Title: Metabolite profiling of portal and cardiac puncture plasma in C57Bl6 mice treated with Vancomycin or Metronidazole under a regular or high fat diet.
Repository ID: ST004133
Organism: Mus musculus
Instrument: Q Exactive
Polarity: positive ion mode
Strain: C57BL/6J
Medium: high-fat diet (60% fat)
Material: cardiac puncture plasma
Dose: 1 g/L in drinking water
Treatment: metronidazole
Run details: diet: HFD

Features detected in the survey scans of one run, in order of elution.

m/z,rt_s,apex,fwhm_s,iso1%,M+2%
540.362,472,7.0e5,3,-,-
586.305,472,6.7e5,7,31,-
465.283,472,5.3e5,5,-,-
245.148,472,2.9e5,3,-,-
116.106,473,3.5e5,3,-,-
103.130,473,2.9e5,22,-,-
765.979,473,2.4e5,2,98,-
556.276,473,2.3e5,5,-,-
120.101,473,1.5e6,3,-,-
508.373,473,1.2e6,3,30,-
105.110,473,4.9e5,3,-,-
167.153,473,2.6e5,22,-,-
90.976,474,4.2e5,6,-,-
495.324,475,1.5e6,5,-,-
134.018,475,1.5e6,1,-,-
482.321,475,1.5e6,4,28,6
146.117,475,2.0e5,4,-,-
532.277,475,1.5e6,3,31,-
516.303,476,1.3e6,3,26,-
697.332,476,2.0e5,4,36,-
629.346,476,8.7e5,5,35,-
520.278,476,5.2e5,3,25,9
504.303,476,4.7e5,3,24,-
522.354,476,3.8e5,5,-,-
645.319,476,3.0e5,3,28,-
627.330,476,2.4e5,3,35,-
584.330,476,1.9e5,4,35,-
144.981,476,1.6e6,16,-,-
492.213,476,3.5e5,4,31,-
421.256,476,2.4e5,4,34,-
372.049,477,7.4e5,3,11,11
653.346,477,2.4e5,5,42,-
165.966,477,1.1e6,3,4,16
520.313,477,1.1e6,3,25,8
329.007,477,5.9e5,3,8,9
261.020,477,3.8e5,4,6,-
562.323,477,3.7e5,6,28,-
578.133,477,2.8e5,3,19,-
492.306,477,2.1e5,4,-,-
131.081,477,2.1e5,3,-,-
535.092,477,2.0e5,3,-,-
149.992,477,2.2e6,4,4,6
356.075,477,2.0e6,4,10,1
245.047,477,8.9e5,4,-,-
313.033,477,6.8e5,4,10,-
467.104,477,3.3e5,3,18,-
504.339,478,2.0e6,3,28,4
91.058,478,1.9e6,1,14,-
546.350,478,4.2e5,5,35,-
758.562,478,3.1e5,7,51,-
615.367,478,4.9e5,3,31,-
786.593,478,2.5e5,8,46,22
348.067,478,2.2e6,7,10,-
202.117,478,1.2e6,7,-,-
104.106,478,8.5e5,2,-,-
370.049,478,3.4e5,5,13,-
468.305,478,2.2e6,3,25,4
91.058,478,1.7e6,3,-,-
490.287,478,1.1e6,3,24,-
560.330,478,2.3e5,4,30,-
513.335,478,2.1e5,4,-,-
156.016,479,4.2e5,3,-,-
601.316,479,2.4e5,3,28,-
506.261,479,8.3e5,3,28,7
534.313,479,4.7e5,3,23,-
512.331,479,7.6e5,4,-,-
550.287,479,3.6e5,3,29,13
140.042,479,2.3e5,3,-,-
114.091,479,6.2e5,2,-,-
118.060,480,6.2e5,4,6,-
131.117,480,3.8e5,4,9,-
445.285,480,2.0e5,4,38,-
355.279,480,1.4e6,4,18,-
171.148,480,8.8e5,7,-,-
146.979,480,8.2e5,18,-,-
487.295,480,4.3e5,4,45,-
474.288,480,3.1e5,9,43,-
304.173,481,1.1e6,4,15,2
126.091,481,4.1e5,2,-,-
114.091,481,1.6e6,3,7,-
106.086,481,3.3e5,4,-,-
76.039,482,2.0e5,1,-,-
90.976,482,3.6e5,4,-,-
143.117,482,1.0e6,4,6,-
126.091,482,6.2e5,1,9,-
143.153,482,4.1e5,50,-,-
429.243,482,2.6e5,5,22,-
176.028,482,2.3e5,4,-,-
563.798,482,2.1e5,4,57,-
233.677,482,2.1e5,4,35,-
217.103,482,1.9e5,12,-,-
334.257,483,7.3e5,3,16,-
167.633,483,2.2e5,4,19,-
254.134,483,2.2e5,4,13,-
133.068,484,3.3e5,2,-,-
204.675,484,2.3e5,3,38,-
76.039,484,3.0e6,1,-,-
120.002,484,6.1e5,2,-,-
171.016,484,1.1e6,1,8,-
120.002,485,8.5e5,1,-,-
354.136,485,4.3e5,3,15,-
154.046,485,2.9e5,2,-,-
192.998,485,1.1e6,3,4,7
391.120,485,6.1e5,2,-,-
208.971,485,4.5e5,3,-,-
331.057,485,3.0e5,2,-,-
135.976,485,2.4e5,4,-,-
155.042,485,3.1e6,3,4,-
177.024,485,1.6e6,3,4,-
87.055,485,5.0e5,4,-,-
120.002,485,8.9e5,2,4,-
152.067,485,2.3e5,3,-,-
182.984,486,1.3e6,2,4,-
427.300,486,5.0e5,5,50,-
141.958,486,4.7e5,2,-,-
647.313,486,4.3e5,3,68,-
625.331,486,3.6e5,3,62,-
636.322,486,2.9e5,3,55,-
116.033,486,2.6e5,4,-,-
392.127,486,2.1e5,3,16,-
443.269,486,2.0e5,5,15,-
213.037,486,2.0e5,2,-,-
358.206,486,1.9e5,4,-,-
134.044,486,3.9e5,8,-,-
546.350,486,3.0e5,4,-,-
658.304,486,2.1e5,3,60,-
90.054,486,1.8e6,6,-,-
76.075,487,2.1e6,1,-,-
239.147,487,2.1e5,21,15,-
348.745,487,2.1e5,4,41,-
345.136,488,1.7e6,3,15,4
496.301,488,5.4e5,7,22,-
171.185,488,5.5e5,354,-,-
173.077,488,3.4e5,12,6,-
496.802,488,3.1e5,7,9,-
167.012,489,2.5e5,12,-,-
509.309,490,3.1e5,3,24,-
100.075,490,2.2e5,20,-,-
467.230,490,2.2e5,3,55,-
222.987,490,3.0e5,6,-,-
418.294,490,2.0e5,4,42,-
126.054,490,1.9e5,21,-,-
158.026,491,8.7e5,52,-,-
203.113,491,5.9e5,3,-,-
101.070,491,2.0e6,2,-,-
302.157,491,4.3e5,3,-,-
186.028,491,2.9e5,5,-,-
337.107,491,6.9e5,5,-,-
127.049,491,2.2e5,3,-,-
167.021,492,2.1e6,5,6,10
488.164,492,1.7e6,3,32,9
207.013,492,1.3e6,6,-,-
359.088,492,6.6e5,6,-,-
272.206,492,4.4e5,5,-,-
510.145,492,2.7e5,4,-,-
242.020,492,2.3e5,6,-,-
193.057,492,1.9e5,4,-,-
191.039,492,2.9e6,6,6,-
315.125,492,1.4e6,5,-,-
244.585,492,1.1e6,4,30,-
171.075,492,9.9e5,4,9,-
170.055,492,6.2e5,4,-,-
168.005,492,6.0e5,5,-,-
116.065,492,4.9e5,1,-,-
131.046,492,3.8e5,3,-,-
526.120,492,3.3e5,4,20,-
375.062,492,2.5e5,5,-,-
543.113,492,2.3e5,4,-,-
148.073,492,2.5e6,3,3,-
124.086,492,2.3e5,1,-,-
153.034,492,3.4e5,3,-,-
102.054,492,2.9e5,4,-,-
161.091,492,2.1e5,2,-,-
219.096,493,7.5e5,4,-,-
527.140,493,4.7e5,6,-,-
391.281,493,2.5e5,26,-,-
187.035,493,2.2e5,4,-,-
154.097,493,2.1e5,4,-,-
132.101,493,7.9e5,5,-,-
534.292,493,2.4e5,1,-,-
203.138,494,6.2e5,3,-,-
171.148,494,9.8e5,12,-,-
231.132,494,3.2e5,3,-,-
269.693,494,2.6e5,2,-,-
247.165,494,1.2e6,11,20,-
240.100,494,5.7e5,4,-,-
333.120,495,2.3e5,2,-,-
138.052,495,9.0e5,2,-,-
506.203,495,3.1e5,2,-,-
160.033,495,7.8e5,2,-,-
512.332,495,2.7e5,3,-,-
114.066,495,2.6e5,9,-,-
518.314,495,1.0e6,6,42,-
217.128,495,3.7e5,2,-,-
172.560,495,2.6e5,3,-,-
276.178,495,2.5e5,3,-,-
180.571,496,3.1e5,3,-,-
172.058,496,1.2e6,3,-,-
382.117,496,8.0e5,2,18,-
398.090,496,1.1e6,3,18,10
